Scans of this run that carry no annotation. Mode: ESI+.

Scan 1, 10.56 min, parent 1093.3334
Peak	mz	intensity [%]
1	1093.3319	100
2	1057.8992	3
3	1057.8505	2
4	1028.8435	2
5	1028.8196	2
6	1027.8427	7
7	1027.7892	2
8	998.8146	4
9	997.7783	4
10	931.7841	2
11	237.0825	9
12	196.0364	3
13	195.0359	83
14	116.9668	4

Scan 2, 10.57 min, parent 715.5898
Peak	mz	intensity [%]
1	698.5891	3
2	370.3548	100
3	369.3516	84
4	243.2113	2
5	161.1325	3
6	147.1171	3

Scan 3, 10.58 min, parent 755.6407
Peak	mz	intensity [%]
1	755.6425	100
2	696.5980	4
3	696.5598	9
4	670.5565	1
5	369.3491	3
6	59.0625	27

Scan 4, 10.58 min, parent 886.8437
Peak	mz	intensity [%]
1	869.8622	10
2	869.8156	4
3	869.7526	28
4	868.8702	4
5	868.8500	14
6	868.8204	4
7	632.6320	24
8	630.6158	39
9	615.5439	3
10	614.6109	3
11	613.5223	11
12	606.6121	3
13	604.6244	9
14	604.5972	30
15	602.5768	8
16	601.5162	69
17	599.5051	21
18	591.5344	7
19	589.6110	11
20	589.5153	100
21	587.5956	9
22	587.5023	80
23	586.5797	5
24	575.4860	11
25	565.5328	6
26	565.5085	11
27	564.5129	3
28	546.5276	12
29	546.5024	3
30	518.4962	4
31	518.4814	3
32	339.2937	3
33	264.2656	13
34	263.2312	5
35	262.2548	6
36	243.2158	3

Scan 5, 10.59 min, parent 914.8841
Peak	mz	intensity [%]
1	911.8948	3
2	905.7604	4
3	897.7854	34
4	896.8722	24
5	652.6533	3
6	650.6432	3
7	641.5511	4
8	634.6475	13
9	633.6301	3
10	632.6282	14
11	629.5496	9
12	627.5356	17
13	619.5636	3
14	617.5477	87
15	615.5309	100
16	614.6111	2
17	613.8954	3
18	613.5134	3
19	612.8824	9
20	611.8755	13
21	610.8672	13
22	609.8604	3
23	603.5318	13
24	601.5157	66
25	599.5036	8
26	593.5363	3
27	591.5287	12
28	589.5173	11
29	587.4963	3
30	575.4987	4
31	339.2896	3
32	264.2668	3

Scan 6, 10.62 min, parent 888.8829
Peak	mz	intensity [%]
1	871.7706	12
2	870.8580	51
3	853.7524	2
4	617.5433	2
5	615.5338	14
6	614.6225	9
7	606.6176	3
8	603.5323	26
9	601.5181	76
10	591.5332	76
11	589.5180	100
12	587.5025	4
13	577.5160	4
14	575.5046	9
15	264.2696	7
16	263.2372	2

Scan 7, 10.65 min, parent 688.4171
Peak	mz	intensity [%]
1	494.3929	3
2	431.0964	12
3	369.3497	100
4	343.0223	4
5	243.2162	3
6	175.1469	3
7	161.1296	6
8	121.0994	3
9	69.0668	2

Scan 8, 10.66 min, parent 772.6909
Peak	mz	intensity [%]
1	772.6912	100
2	453.3570	3
3	404.2212	5
4	370.3529	6
5	369.3541	3
6	344.1996	21
7	343.1922	28
8	184.0701	7
9	161.1345	1
10	135.1219	3
11	100.1125	31

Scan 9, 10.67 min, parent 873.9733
Peak	mz	intensity [%]
1	857.7625	4
2	856.8365	36
3	856.7452	51
4	838.7286	9
5	815.6899	12
6	603.5308	7
7	602.6223	5
8	602.5457	2
9	602.5158	15
10	601.5269	12
11	601.5026	13
12	600.5974	8
13	600.5018	59
14	599.4984	22
15	594.6196	3
16	578.5173	17
17	577.5172	24
18	576.6014	16
19	576.5048	98
20	575.5436	3
21	575.4980	60
22	574.5873	100
23	574.4913	22
24	573.4800	13
25	552.5017	3
26	551.4973	3
27	339.2937	4
28	313.2657	3
29	263.2306	6
30	252.2674	9

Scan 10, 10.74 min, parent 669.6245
Peak	mz	intensity [%]
1	669.6254	56
2	372.3618	46
3	371.3585	100
4	370.3548	83
5	369.3503	24
6	162.1359	2
7	161.1324	2
8	148.1210	2

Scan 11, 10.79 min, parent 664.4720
Peak	mz	intensity [%]
1	647.5656	2
2	647.5376	8
3	647.4803	3
4	629.5359	7
5	608.3890	4
6	552.3468	2
7	552.3279	3
8	369.3507	100
9	367.3378	4
10	273.2568	3
11	259.2433	3
12	229.1945	2
13	175.1488	2
14	161.1335	3
15	135.1180	2

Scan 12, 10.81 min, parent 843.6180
Peak	mz	intensity [%]
1	843.6168	23
2	785.5876	4
3	195.0359	100
4	116.9684	4

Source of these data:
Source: Homo sapiens
Material: fasted plasma
Method: positive mode QTOF
Clinical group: healthy control
Data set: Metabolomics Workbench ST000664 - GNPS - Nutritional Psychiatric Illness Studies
